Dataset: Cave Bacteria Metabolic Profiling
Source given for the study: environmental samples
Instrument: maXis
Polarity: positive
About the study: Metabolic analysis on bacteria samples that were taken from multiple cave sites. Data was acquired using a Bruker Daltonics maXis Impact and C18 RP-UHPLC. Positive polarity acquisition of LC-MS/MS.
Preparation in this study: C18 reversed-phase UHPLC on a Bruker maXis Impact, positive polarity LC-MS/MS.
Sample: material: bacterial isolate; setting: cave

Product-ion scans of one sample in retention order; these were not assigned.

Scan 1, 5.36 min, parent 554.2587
(110.069, 4%)
(116.071, 4%)
(123.114, 4%)
(167.058, 6%)
(185.070, 7%)
(186.075, 4%)
(195.056, 4%)
(212.081, 11%)
(213.067, 7%)
(229.153, 9%)
(252.743, 4%)
(278.092, 6%)
(280.141, 13%)
(281.149, 4%)
(296.102, 100%)
(297.104, 24%)
(299.165, 5%)
(324.096, 87%)
(325.100, 17%)
(338.234, 7%)
(339.236, 6%)
(437.180, 5%)

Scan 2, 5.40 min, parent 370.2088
(167.061, 43%)
(185.070, 63%)
(188.045, 49%)
(195.056, 42%)
(206.057, 23%)
(211.052, 27%)
(213.066, 31%)
(217.070, 20%)
(221.107, 21%)
(229.064, 18%)
(229.153, 21%)
(231.123, 16%)
(236.083, 35%)
(260.117, 21%)
(273.132, 100%)
(274.137, 24%)
(278.128, 34%)
(301.130, 28%)
(306.122, 83%)
(307.123, 32%)
(324.131, 86%)
(352.129, 26%)

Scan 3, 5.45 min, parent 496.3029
(84.078, 15%)
(95.089, 44%)
(129.103, 30%)
(133.066, 15%)
(155.011, 19%)
(158.103, 17%)
(173.133, 15%)
(213.089, 17%)
(215.132, 22%)
(238.094, 88%)
(239.102, 15%)
(240.104, 18%)
(244.178, 16%)
(245.115, 15%)
(251.129, 19%)
(263.228, 15%)
(267.099, 22%)
(271.133, 15%)
(306.279, 18%)
(337.275, 100%)
(354.284, 16%)
(369.822, 15%)

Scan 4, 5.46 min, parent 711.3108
(183.149, 5%)
(186.122, 6%)
(194.107, 5%)
(213.127, 7%)
(217.117, 6%)
(229.152, 34%)
(230.154, 10%)
(244.123, 6%)
(268.133, 7%)
(308.101, 100%)
(309.103, 19%)
(336.098, 29%)
(337.054, 5%)
(337.097, 6%)
(360.185, 10%)
(434.141, 7%)
(484.169, 6%)
(494.335, 5%)
(599.321, 6%)
(614.301, 5%)
(645.671, 5%)
(682.710, 6%)

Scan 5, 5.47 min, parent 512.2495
(110.069, 4%)
(167.059, 4%)
(168.060, 2%)
(171.147, 3%)
(185.071, 5%)
(195.052, 3%)
(196.057, 2%)
(212.078, 13%)
(213.067, 8%)
(214.071, 3%)
(231.126, 2%)
(245.114, 2%)
(249.064, 3%)
(262.137, 5%)
(266.125, 4%)
(280.144, 100%)
(281.148, 27%)
(282.149, 3%)
(285.129, 2%)
(308.139, 28%)
(309.142, 3%)
(314.129, 5%)

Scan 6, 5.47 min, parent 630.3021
(84.041, 3%)
(120.086, 3%)
(183.148, 7%)
(211.144, 4%)
(213.080, 4%)
(229.123, 4%)
(229.154, 43%)
(230.158, 7%)
(243.135, 3%)
(261.074, 7%)
(275.115, 7%)
(279.087, 4%)
(279.099, 6%)
(289.073, 10%)
(307.081, 21%)
(308.085, 7%)
(310.117, 3%)
(352.134, 3%)
(374.158, 100%)
(375.163, 26%)
(376.169, 4%)
(417.802, 3%)

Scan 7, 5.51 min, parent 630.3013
(80.945, 12%)
(116.070, 26%)
(144.070, 23%)
(147.118, 18%)
(155.081, 19%)
(183.146, 21%)
(229.155, 96%)
(230.111, 21%)
(230.156, 18%)
(232.120, 13%)
(245.131, 15%)
(261.073, 16%)
(275.116, 15%)
(279.090, 14%)
(284.095, 15%)
(307.080, 28%)
(374.161, 100%)
(375.168, 19%)
(402.159, 17%)
(460.191, 15%)
(466.794, 13%)
(601.822, 12%)

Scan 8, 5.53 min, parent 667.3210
(129.105, 2%)
(162.077, 1%)
(167.060, 5%)
(167.086, 1%)
(185.070, 2%)
(195.055, 3%)
(196.053, 2%)
(211.145, 2%)
(213.067, 5%)
(229.155, 3%)
(263.143, 2%)
(264.112, 97%)
(265.116, 18%)
(266.119, 3%)
(291.751, 1%)
(292.107, 100%)
(293.109, 26%)
(294.112, 3%)
(295.168, 1%)
(439.173, 1%)
(622.030, 3%)
(623.037, 1%)

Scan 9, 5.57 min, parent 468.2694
(98.984, 47%)
(110.071, 28%)
(117.056, 86%)
(147.032, 24%)
(155.008, 100%)
(173.019, 76%)
(197.020, 34%)
(209.121, 30%)
(211.147, 27%)
(229.159, 28%)
(259.142, 24%)
(268.076, 28%)
(273.190, 25%)
(278.247, 25%)
(290.171, 24%)
(296.264, 33%)
(301.127, 44%)
(309.242, 25%)
(327.254, 38%)
(331.141, 26%)
(389.205, 30%)
(452.233, 26%)

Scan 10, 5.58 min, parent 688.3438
(116.070, 15%)
(183.149, 79%)
(184.151, 10%)
(211.144, 64%)
(212.147, 13%)
(229.154, 12%)
(230.156, 3%)
(250.061, 13%)
(268.071, 28%)
(269.075, 7%)
(279.084, 3%)
(326.205, 22%)
(327.209, 6%)
(335.149, 100%)
(336.152, 25%)
(337.154, 4%)
(363.144, 71%)
(364.146, 13%)
(460.197, 15%)
(461.200, 9%)
(573.276, 3%)
(574.281, 2%)

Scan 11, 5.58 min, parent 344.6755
(86.094, 6%)
(93.044, 8%)
(93.953, 5%)
(103.054, 8%)
(105.034, 35%)
(106.036, 9%)
(110.072, 16%)
(116.071, 30%)
(130.084, 6%)
(166.124, 5%)
(195.066, 5%)
(222.066, 12%)
(231.118, 6%)
(240.074, 8%)
(250.060, 49%)
(251.063, 7%)
(267.083, 15%)
(268.070, 58%)
(269.074, 21%)
(279.089, 8%)
(335.151, 100%)
(336.152, 16%)

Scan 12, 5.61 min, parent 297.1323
(79.053, 9%)
(93.074, 18%)
(97.065, 9%)
(105.033, 13%)
(105.069, 26%)
(120.047, 10%)
(123.084, 9%)
(124.076, 8%)
(133.064, 100%)
(133.918, 8%)
(134.064, 22%)
(145.098, 16%)
(159.124, 9%)
(160.069, 9%)
(186.095, 9%)
(193.131, 9%)
(222.062, 10%)
(226.159, 9%)
(250.056, 29%)
(253.199, 14%)
(268.069, 15%)
(269.094, 10%)

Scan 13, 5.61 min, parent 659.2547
(95.086, 3%)
(111.114, 2%)
(125.132, 4%)
(137.131, 4%)
(149.131, 3%)
(176.991, 9%)
(195.001, 12%)
(219.211, 3%)
(229.156, 3%)
(237.216, 3%)
(245.115, 2%)
(251.029, 3%)
(256.959, 11%)
(269.041, 5%)
(274.968, 6%)
(311.257, 47%)
(312.260, 18%)
(330.996, 8%)
(332.994, 2%)
(349.005, 100%)
(350.007, 9%)
(659.257, 7%)

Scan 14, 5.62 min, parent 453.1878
(105.088, 16%)
(120.066, 18%)
(129.103, 24%)
(130.067, 17%)
(130.106, 15%)
(140.070, 17%)
(141.071, 18%)
(147.080, 15%)
(155.088, 15%)
(191.026, 15%)
(193.111, 15%)
(196.062, 18%)
(208.152, 16%)
(226.130, 16%)
(231.119, 15%)
(234.114, 15%)
(239.092, 15%)
(278.036, 21%)
(278.083, 16%)
(280.078, 15%)
(324.918, 15%)
(453.187, 100%)

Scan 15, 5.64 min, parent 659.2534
(95.088, 4%)
(164.148, 3%)
(176.992, 11%)
(195.003, 16%)
(219.209, 5%)
(237.223, 7%)
(238.941, 3%)
(245.109, 2%)
(251.026, 3%)
(256.959, 10%)
(269.036, 6%)
(274.967, 5%)
(311.257, 29%)
(312.261, 8%)
(313.259, 2%)
(330.992, 6%)
(349.005, 100%)
(349.194, 3%)
(350.008, 9%)
(351.008, 4%)
(476.698, 2%)
(659.250, 13%)

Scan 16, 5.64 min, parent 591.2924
(105.030, 12%)
(161.056, 8%)
(209.123, 10%)
(229.156, 100%)
(230.157, 9%)
(235.045, 9%)
(238.093, 14%)
(250.060, 33%)
(251.060, 13%)
(266.088, 12%)
(267.088, 12%)
(268.072, 40%)
(279.107, 8%)
(281.192, 12%)
(294.122, 9%)
(334.115, 13%)
(335.150, 72%)
(336.151, 18%)
(337.158, 15%)
(348.132, 9%)
(354.723, 9%)
(362.190, 9%)

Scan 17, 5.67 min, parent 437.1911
(113.073, 10%)
(120.081, 8%)
(129.102, 18%)
(132.102, 7%)
(154.107, 8%)
(169.079, 8%)
(178.053, 8%)
(183.148, 12%)
(185.068, 9%)
(198.127, 11%)
(200.971, 9%)
(203.172, 7%)
(207.049, 8%)
(210.006, 8%)
(229.060, 9%)
(229.160, 11%)
(256.980, 9%)
(265.024, 8%)
(303.121, 8%)
(327.208, 9%)
(390.858, 9%)
(437.192, 100%)

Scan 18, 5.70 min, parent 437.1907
(86.098, 14%)
(88.928, 27%)
(92.056, 16%)
(111.120, 14%)
(116.068, 12%)
(144.052, 12%)
(150.040, 12%)
(155.009, 12%)
(157.090, 12%)
(174.057, 12%)
(184.144, 12%)
(185.113, 12%)
(256.091, 14%)
(290.974, 14%)
(297.047, 12%)
(310.944, 12%)
(315.027, 20%)
(326.198, 16%)
(336.124, 13%)
(339.119, 11%)
(343.275, 12%)
(437.189, 100%)

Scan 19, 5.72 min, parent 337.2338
(79.934, 14%)
(96.065, 16%)
(110.068, 13%)
(133.102, 16%)
(134.062, 11%)
(136.931, 42%)
(144.053, 14%)
(151.097, 16%)
(172.954, 15%)
(188.035, 11%)
(190.074, 12%)
(204.003, 13%)
(216.899, 25%)
(228.977, 14%)
(234.908, 27%)
(252.917, 31%)
(270.928, 16%)
(272.923, 21%)
(290.932, 29%)
(308.945, 17%)
(319.225, 20%)
(337.232, 100%)

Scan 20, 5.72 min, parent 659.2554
(135.119, 8%)
(176.994, 28%)
(195.004, 44%)
(196.009, 7%)
(256.958, 36%)
(269.040, 44%)
(274.965, 11%)
(311.257, 77%)
(312.261, 20%)
(330.993, 38%)
(337.237, 9%)
(343.189, 7%)
(343.293, 8%)
(345.201, 11%)
(349.004, 100%)
(350.014, 8%)
(351.009, 8%)
(413.203, 12%)
(423.044, 12%)
(505.253, 21%)
(567.200, 9%)
(659.253, 90%)

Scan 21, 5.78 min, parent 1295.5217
(156.083, 2%)
(195.004, 3%)
(311.255, 8%)
(312.259, 4%)
(330.994, 5%)
(341.168, 3%)
(349.006, 17%)
(366.032, 3%)
(409.166, 2%)
(427.260, 3%)
(505.252, 4%)
(567.200, 2%)
(568.197, 3%)
(584.179, 3%)
(601.130, 3%)
(641.251, 3%)
(659.256, 100%)
(659.355, 3%)
(659.408, 2%)
(660.258, 32%)
(661.257, 7%)
(663.869, 3%)

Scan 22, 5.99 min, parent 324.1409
(115.035, 2%)
(140.050, 5%)
(141.050, 2%)
(167.060, 100%)
(168.063, 8%)
(169.075, 2%)
(181.077, 2%)
(185.071, 86%)
(185.104, 2%)
(186.073, 10%)
(194.071, 6%)
(195.055, 21%)
(196.055, 4%)
(212.082, 7%)
(213.066, 32%)
(214.070, 2%)
(224.079, 4%)
(235.123, 1%)
(262.133, 11%)
(263.134, 2%)
(280.143, 69%)
(281.147, 10%)

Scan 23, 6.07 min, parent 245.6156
(79.920, 12%)
(97.075, 11%)
(98.061, 27%)
(102.927, 12%)
(103.058, 18%)
(110.068, 11%)
(118.920, 33%)
(120.080, 18%)
(124.089, 14%)
(128.918, 12%)
(133.036, 10%)
(136.930, 100%)
(146.074, 11%)
(154.074, 14%)
(154.941, 78%)
(161.963, 12%)
(170.089, 11%)
(172.952, 35%)
(192.957, 21%)
(197.984, 12%)
(228.979, 11%)
(236.083, 11%)

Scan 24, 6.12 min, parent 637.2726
(98.986, 4%)
(109.115, 4%)
(121.102, 3%)
(149.134, 7%)
(155.010, 22%)
(173.019, 4%)
(193.026, 4%)
(211.038, 6%)
(229.048, 8%)
(229.152, 5%)
(234.974, 11%)
(239.234, 5%)
(247.057, 4%)
(279.211, 3%)
(290.998, 8%)
(308.185, 3%)
(311.254, 41%)
(312.259, 9%)
(313.273, 100%)
(313.680, 3%)
(314.273, 24%)
(348.039, 3%)

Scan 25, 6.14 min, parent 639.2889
(98.983, 5%)
(123.116, 2%)
(155.009, 18%)
(156.013, 3%)
(173.023, 8%)
(211.037, 5%)
(229.046, 8%)
(234.977, 7%)
(239.237, 3%)
(247.057, 6%)
(257.244, 3%)
(290.999, 5%)
(309.013, 4%)
(311.256, 30%)
(312.258, 6%)
(313.272, 100%)
(314.273, 24%)
(315.279, 5%)
(379.115, 2%)
(383.046, 3%)
(437.192, 3%)
(449.269, 6%)

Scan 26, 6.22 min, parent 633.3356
(97.065, 3%)
(110.070, 5%)
(146.122, 2%)
(155.016, 2%)
(183.150, 12%)
(183.179, 3%)
(184.154, 3%)
(185.068, 3%)
(195.055, 5%)
(211.142, 5%)
(213.067, 5%)
(229.152, 8%)
(280.144, 100%)
(281.146, 18%)
(308.138, 71%)
(309.140, 21%)
(311.255, 10%)
(326.206, 15%)
(337.227, 2%)
(405.186, 2%)
(437.188, 6%)
(482.356, 2%)

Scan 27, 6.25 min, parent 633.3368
(110.095, 5%)
(167.061, 6%)
(176.077, 7%)
(183.146, 9%)
(185.065, 7%)
(211.141, 13%)
(212.149, 7%)
(229.154, 12%)
(280.145, 100%)
(280.222, 5%)
(281.146, 24%)
(282.147, 6%)
(289.129, 5%)
(308.138, 89%)
(309.139, 17%)
(309.184, 5%)
(311.256, 22%)
(326.209, 19%)
(341.192, 7%)
(343.097, 6%)
(405.189, 5%)
(550.743, 5%)

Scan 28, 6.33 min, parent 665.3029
(98.985, 9%)
(109.100, 5%)
(155.010, 27%)
(173.021, 12%)
(211.039, 8%)
(229.046, 12%)
(234.978, 6%)
(247.057, 5%)
(265.255, 5%)
(291.001, 8%)
(309.014, 3%)
(321.272, 3%)
(322.285, 3%)
(329.192, 4%)
(339.289, 100%)
(340.292, 19%)
(341.296, 6%)
(348.176, 3%)
(383.051, 3%)
(538.746, 4%)
(622.025, 15%)
(663.423, 3%)

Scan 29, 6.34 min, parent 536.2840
(86.098, 2%)
(120.080, 2%)
(143.088, 2%)
(154.095, 2%)
(173.125, 3%)
(184.082, 3%)
(185.071, 7%)
(193.093, 3%)
(212.082, 4%)
(213.063, 4%)
(213.128, 3%)
(215.139, 5%)
(229.153, 7%)
(262.132, 3%)
(280.144, 100%)
(281.145, 18%)
(308.140, 13%)
(309.143, 3%)
(311.215, 3%)
(320.145, 3%)
(396.264, 3%)
(448.270, 2%)

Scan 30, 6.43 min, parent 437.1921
(85.067, 12%)
(86.093, 15%)
(98.988, 11%)
(116.972, 13%)
(120.082, 16%)
(157.102, 12%)
(183.153, 11%)
(211.139, 19%)
(224.075, 11%)
(227.099, 12%)
(229.152, 20%)
(230.099, 12%)
(231.152, 12%)
(243.948, 13%)
(252.134, 16%)
(270.142, 12%)
(273.031, 15%)
(290.150, 13%)
(340.213, 15%)
(345.174, 11%)
(427.158, 13%)
(437.192, 100%)

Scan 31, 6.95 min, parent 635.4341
(155.009, 8%)
(234.967, 6%)
(245.160, 4%)
(295.094, 4%)
(307.268, 5%)
(311.259, 10%)
(320.201, 8%)
(321.239, 6%)
(322.245, 5%)
(335.212, 6%)
(335.709, 4%)
(337.201, 12%)
(343.215, 4%)
(349.293, 4%)
(355.215, 12%)
(365.133, 17%)
(371.169, 5%)
(426.070, 4%)
(447.374, 4%)
(619.467, 4%)
(620.282, 4%)
(635.433, 100%)

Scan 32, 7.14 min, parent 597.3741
(301.140, 22%)
(302.142, 3%)
(319.223, 100%)
(320.226, 24%)
(321.231, 3%)
(510.277, 1%)
(595.380, 22%)
(597.380, 2%)

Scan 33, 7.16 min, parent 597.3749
(89.060, 2%)
(110.070, 2%)
(129.108, 2%)
(142.062, 3%)
(168.055, 2%)
(193.089, 2%)
(269.228, 2%)
(280.048, 2%)
(287.233, 3%)
(301.140, 25%)
(302.141, 5%)
(312.305, 1%)
(317.200, 2%)
(319.141, 2%)
(319.223, 100%)
(320.224, 25%)
(321.224, 3%)
(322.232, 2%)
(327.236, 2%)
(359.181, 2%)
(385.178, 2%)
(595.380, 53%)

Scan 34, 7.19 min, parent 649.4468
(115.092, 3%)
(133.068, 3%)
(133.087, 3%)
(153.087, 3%)
(155.078, 3%)
(177.106, 3%)
(188.114, 3%)
(189.209, 4%)
(216.075, 3%)
(244.127, 4%)
(256.088, 3%)
(275.140, 3%)
(319.232, 5%)
(342.212, 3%)
(354.203, 3%)
(355.225, 4%)
(371.209, 4%)
(410.005, 3%)
(475.093, 3%)
(509.383, 4%)
(642.765, 3%)
(649.448, 100%)

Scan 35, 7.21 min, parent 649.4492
(125.097, 6%)
(133.085, 7%)
(135.086, 9%)
(145.100, 7%)
(147.078, 6%)
(169.103, 6%)
(183.182, 6%)
(227.126, 6%)
(229.123, 11%)
(233.184, 6%)
(244.128, 14%)
(278.215, 7%)
(346.235, 7%)
(347.227, 8%)
(347.260, 9%)
(371.223, 11%)
(440.245, 6%)
(444.666, 6%)
(509.242, 6%)
(509.378, 16%)
(510.374, 10%)
(649.449, 100%)

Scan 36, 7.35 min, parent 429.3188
(106.074, 16%)
(110.068, 18%)
(149.027, 15%)
(159.067, 16%)
(172.135, 15%)
(197.135, 12%)
(198.891, 14%)
(199.107, 13%)
(225.151, 13%)
(231.037, 13%)
(241.054, 15%)
(249.154, 15%)
(261.126, 13%)
(284.132, 13%)
(319.765, 14%)
(324.323, 13%)
(327.226, 16%)
(346.232, 12%)
(357.221, 14%)
(380.165, 13%)
(402.274, 12%)
(429.316, 100%)

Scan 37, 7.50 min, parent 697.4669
(87.047, 3%)
(123.009, 3%)
(132.109, 3%)
(159.009, 38%)
(161.007, 4%)
(195.114, 4%)
(221.198, 3%)
(263.199, 7%)
(312.178, 4%)
(313.178, 27%)
(314.182, 10%)
(315.174, 3%)
(321.241, 10%)
(327.231, 4%)
(328.234, 3%)
(343.219, 7%)
(386.110, 3%)
(399.087, 3%)
(399.216, 100%)
(400.221, 16%)
(401.214, 11%)
(417.160, 3%)

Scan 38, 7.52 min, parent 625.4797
(269.938, 2%)
(289.945, 2%)
(321.241, 5%)
(327.229, 18%)
(328.233, 4%)
(331.952, 3%)
(351.961, 2%)
(393.968, 5%)
(413.975, 5%)
(415.972, 3%)
(455.987, 4%)
(475.992, 6%)
(476.993, 3%)
(477.988, 7%)
(478.993, 2%)
(540.003, 17%)
(541.006, 6%)
(542.014, 2%)
(558.017, 7%)
(559.018, 3%)
(622.029, 100%)
(623.030, 55%)

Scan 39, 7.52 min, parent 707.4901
(107.051, 3%)
(118.060, 3%)
(133.083, 3%)
(163.149, 3%)
(184.193, 3%)
(191.045, 3%)
(219.028, 3%)
(240.055, 3%)
(327.228, 8%)
(329.225, 3%)
(345.035, 5%)
(355.222, 3%)
(399.206, 5%)
(405.200, 3%)
(410.239, 3%)
(425.881, 3%)
(501.093, 3%)
(543.732, 3%)
(622.033, 3%)
(623.048, 3%)
(662.370, 3%)
(707.487, 100%)

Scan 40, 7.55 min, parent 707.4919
(121.067, 4%)
(125.032, 4%)
(127.079, 5%)
(133.054, 4%)
(135.089, 4%)
(152.086, 4%)
(153.048, 4%)
(156.073, 3%)
(168.101, 4%)
(197.126, 3%)
(231.116, 4%)
(254.142, 4%)
(321.260, 4%)
(327.226, 9%)
(447.193, 4%)
(449.217, 4%)
(462.693, 4%)
(523.679, 4%)
(556.229, 4%)
(588.208, 4%)
(606.537, 4%)
(707.489, 100%)

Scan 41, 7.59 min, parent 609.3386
(116.071, 3%)
(148.041, 3%)
(159.024, 3%)
(211.148, 3%)
(229.093, 3%)
(267.941, 3%)
(283.271, 3%)
(285.154, 3%)
(305.256, 6%)
(312.263, 4%)
(327.230, 14%)
(328.229, 16%)
(329.239, 6%)
(341.205, 5%)
(354.750, 3%)
(373.203, 5%)
(425.262, 3%)
(440.677, 3%)
(461.117, 3%)
(550.464, 3%)
(562.727, 3%)
(609.338, 100%)

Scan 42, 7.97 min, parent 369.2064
(82.874, 7%)
(86.098, 7%)
(93.071, 9%)
(109.103, 9%)
(126.965, 6%)
(127.979, 7%)
(133.102, 7%)
(135.116, 6%)
(165.123, 7%)
(167.147, 7%)
(174.139, 7%)
(175.142, 7%)
(176.151, 8%)
(183.182, 7%)
(191.177, 6%)
(222.065, 8%)
(228.113, 6%)
(234.994, 7%)
(255.180, 6%)
(327.227, 6%)
(328.234, 6%)
(369.204, 100%)

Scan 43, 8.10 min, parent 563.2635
(133.082, 3%)
(156.079, 4%)
(177.054, 4%)
(245.086, 5%)
(277.212, 4%)
(301.156, 4%)
(309.215, 5%)
(310.145, 4%)
(351.250, 6%)
(352.256, 4%)
(353.261, 4%)
(354.251, 4%)
(366.207, 3%)
(405.213, 4%)
(406.347, 4%)
(431.222, 6%)
(485.062, 4%)
(490.224, 5%)
(499.817, 4%)
(504.248, 10%)
(505.255, 6%)
(563.263, 100%)

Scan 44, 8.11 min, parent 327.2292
(78.049, 15%)
(81.071, 13%)
(93.079, 12%)
(95.084, 16%)
(97.062, 10%)
(97.103, 14%)
(109.105, 11%)
(121.026, 10%)
(121.102, 11%)
(139.115, 10%)
(142.052, 10%)
(143.089, 13%)
(145.098, 10%)
(149.022, 10%)
(163.144, 12%)
(167.144, 10%)
(174.013, 10%)
(185.068, 10%)
(252.172, 12%)
(265.238, 10%)
(286.283, 10%)
(327.229, 100%)

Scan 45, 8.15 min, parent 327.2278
(94.073, 10%)
(95.082, 9%)
(107.087, 10%)
(109.111, 14%)
(114.094, 10%)
(121.102, 8%)
(124.109, 10%)
(125.094, 16%)
(135.119, 9%)
(163.053, 11%)
(169.046, 9%)
(177.166, 9%)
(182.156, 9%)
(191.106, 8%)
(211.183, 11%)
(226.992, 9%)
(229.150, 10%)
(247.239, 9%)
(255.227, 10%)
(311.232, 9%)
(325.206, 13%)
(327.228, 100%)

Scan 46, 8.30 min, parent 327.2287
(45.915, 13%)
(97.103, 9%)
(102.087, 9%)
(109.101, 19%)
(159.082, 11%)
(159.140, 12%)
(172.128, 9%)
(174.872, 10%)
(183.064, 13%)
(197.131, 12%)
(215.261, 14%)
(215.888, 21%)
(255.180, 11%)
(258.253, 9%)
(263.964, 10%)
(265.196, 11%)
(270.279, 10%)
(285.071, 9%)
(285.121, 12%)
(285.284, 19%)
(325.233, 9%)
(327.231, 100%)

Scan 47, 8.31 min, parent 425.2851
(86.098, 7%)
(95.084, 7%)
(138.058, 8%)
(140.088, 8%)
(143.089, 6%)
(164.123, 6%)
(170.993, 6%)
(172.099, 9%)
(173.139, 7%)
(181.117, 6%)
(189.020, 7%)
(225.154, 8%)
(233.124, 6%)
(273.143, 6%)
(296.055, 7%)
(301.142, 11%)
(302.793, 7%)
(337.262, 6%)
(362.947, 8%)
(364.278, 7%)
(407.283, 7%)
(425.285, 100%)

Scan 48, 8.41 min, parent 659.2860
(81.070, 9%)
(84.045, 9%)
(246.120, 8%)
(252.084, 8%)
(271.165, 11%)
(310.892, 8%)
(314.177, 8%)
(327.228, 16%)
(333.150, 8%)
(335.254, 14%)
(351.256, 11%)
(359.249, 9%)
(370.216, 8%)
(373.169, 8%)
(375.282, 9%)
(403.163, 9%)
(441.215, 8%)
(470.152, 8%)
(582.243, 9%)
(583.253, 10%)
(639.305, 10%)
(659.286, 100%)

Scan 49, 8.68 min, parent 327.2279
(84.092, 12%)
(94.077, 10%)
(95.081, 9%)
(97.065, 10%)
(105.073, 10%)
(109.105, 9%)
(125.066, 11%)
(128.112, 8%)
(135.116, 9%)
(140.121, 10%)
(143.122, 10%)
(150.137, 21%)
(151.018, 9%)
(159.115, 12%)
(164.152, 11%)
(181.135, 9%)
(213.134, 10%)
(243.175, 9%)
(283.267, 9%)
(299.196, 9%)
(325.212, 24%)
(327.228, 100%)

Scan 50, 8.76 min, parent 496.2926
(84.078, 9%)
(88.037, 10%)
(107.051, 9%)
(110.058, 10%)
(133.100, 9%)
(147.119, 12%)
(198.196, 12%)
(211.148, 11%)
(216.031, 12%)
(228.951, 9%)
(233.130, 9%)
(239.150, 9%)
(245.138, 10%)
(266.112, 11%)
(325.001, 9%)
(343.297, 11%)
(384.225, 12%)
(386.993, 10%)
(387.666, 9%)
(447.315, 9%)
(494.576, 10%)
(496.290, 100%)

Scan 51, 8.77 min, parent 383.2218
(84.087, 6%)
(95.085, 7%)
(97.104, 10%)
(107.086, 12%)
(111.116, 6%)
(113.094, 6%)
(114.091, 10%)
(114.119, 5%)
(115.098, 6%)
(121.098, 7%)
(123.119, 6%)
(163.146, 6%)
(198.184, 6%)
(203.178, 7%)
(214.252, 9%)
(240.229, 7%)
(254.247, 5%)
(303.306, 12%)
(321.312, 11%)
(338.340, 6%)
(339.345, 9%)
(383.221, 100%)

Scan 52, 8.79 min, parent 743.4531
(123.095, 1%)
(150.053, 1%)
(165.951, 1%)
(226.124, 1%)
(263.154, 1%)
(284.127, 1%)
(314.004, 1%)
(330.236, 1%)
(360.290, 1%)
(378.276, 1%)
(381.293, 3%)
(381.852, 1%)
(382.310, 2%)
(383.222, 100%)
(383.280, 2%)
(383.359, 1%)
(384.223, 19%)
(385.146, 1%)
(385.219, 10%)
(386.230, 1%)
(417.274, 1%)
(679.654, 1%)

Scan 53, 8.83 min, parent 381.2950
(81.072, 57%)
(95.086, 52%)
(99.081, 57%)
(103.050, 45%)
(111.121, 57%)
(123.116, 56%)
(123.966, 44%)
(147.111, 67%)
(149.095, 42%)
(149.139, 42%)
(163.014, 45%)
(167.139, 52%)
(180.131, 42%)
(181.194, 47%)
(187.115, 42%)
(189.004, 80%)
(202.120, 44%)
(208.990, 48%)
(211.059, 47%)
(213.041, 54%)
(214.252, 100%)
(339.178, 42%)

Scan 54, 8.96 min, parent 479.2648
(121.110, 11%)
(123.111, 8%)
(139.080, 11%)
(149.131, 11%)
(156.068, 10%)
(165.092, 11%)
(175.153, 11%)
(181.066, 9%)
(189.149, 10%)
(190.014, 8%)
(228.176, 8%)
(235.174, 8%)
(237.083, 8%)
(259.171, 9%)
(281.241, 9%)
(293.965, 8%)
(326.195, 12%)
(360.086, 10%)
(365.132, 8%)
(391.070, 9%)
(477.194, 10%)
(479.268, 100%)

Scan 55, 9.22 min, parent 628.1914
(109.076, 16%)
(223.061, 61%)
(225.042, 32%)
(226.044, 16%)
(266.996, 19%)
(281.048, 32%)
(282.059, 13%)
(285.011, 23%)
(286.007, 17%)
(297.077, 14%)
(299.059, 22%)
(301.137, 19%)
(327.225, 28%)
(342.016, 19%)
(355.067, 100%)
(356.069, 40%)
(357.069, 17%)
(359.027, 25%)
(371.103, 16%)
(373.085, 14%)
(403.198, 16%)
(625.036, 21%)

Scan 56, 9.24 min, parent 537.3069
(105.072, 3%)
(118.085, 3%)
(154.075, 2%)
(211.151, 2%)
(241.081, 2%)
(256.263, 4%)
(265.230, 2%)
(270.115, 2%)
(283.253, 3%)
(284.293, 3%)
(288.193, 2%)
(311.292, 3%)
(312.944, 3%)
(379.261, 3%)
(404.202, 2%)
(409.316, 3%)
(465.801, 2%)
(481.033, 3%)
(483.941, 2%)
(496.315, 3%)
(535.316, 4%)
(537.306, 100%)

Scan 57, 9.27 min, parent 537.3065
(102.093, 10%)
(151.155, 10%)
(164.117, 9%)
(166.086, 8%)
(167.113, 8%)
(173.049, 11%)
(177.133, 8%)
(181.087, 8%)
(184.983, 8%)
(195.099, 8%)
(203.067, 7%)
(211.144, 13%)
(256.260, 32%)
(281.290, 10%)
(284.295, 15%)
(287.275, 7%)
(311.291, 13%)
(328.233, 9%)
(331.276, 8%)
(495.306, 10%)
(535.324, 12%)
(537.307, 100%)

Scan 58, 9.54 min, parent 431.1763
(110.106, 7%)
(134.005, 6%)
(141.096, 7%)
(141.129, 7%)
(165.092, 7%)
(165.132, 8%)
(173.099, 7%)
(201.140, 8%)
(203.152, 8%)
(237.085, 7%)
(245.197, 7%)
(247.049, 7%)
(283.264, 7%)
(295.231, 7%)
(299.233, 6%)
(383.092, 7%)
(415.142, 7%)
(416.151, 15%)
(428.872, 6%)
(429.265, 9%)
(429.315, 12%)
(431.176, 100%)

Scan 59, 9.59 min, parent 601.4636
(127.054, 2%)
(133.061, 2%)
(141.068, 2%)
(153.104, 2%)
(177.126, 2%)
(261.161, 2%)
(268.123, 2%)
(279.224, 2%)
(291.163, 2%)
(297.150, 2%)
(301.146, 3%)
(321.237, 3%)
(325.218, 2%)
(327.232, 3%)
(340.206, 3%)
(365.142, 2%)
(413.352, 2%)
(435.380, 3%)
(435.417, 2%)
(557.518, 2%)
(570.077, 2%)
(601.463, 100%)

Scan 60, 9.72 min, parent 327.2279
(86.098, 6%)
(93.075, 9%)
(105.071, 6%)
(107.092, 6%)
(109.096, 6%)
(128.934, 6%)
(139.113, 7%)
(163.149, 6%)
(173.094, 10%)
(185.124, 6%)
(185.165, 7%)
(198.151, 6%)
(215.116, 6%)
(217.122, 6%)
(238.876, 6%)
(249.222, 6%)
(255.211, 6%)
(256.261, 7%)
(283.920, 7%)
(285.281, 6%)
(325.216, 16%)
(327.228, 100%)
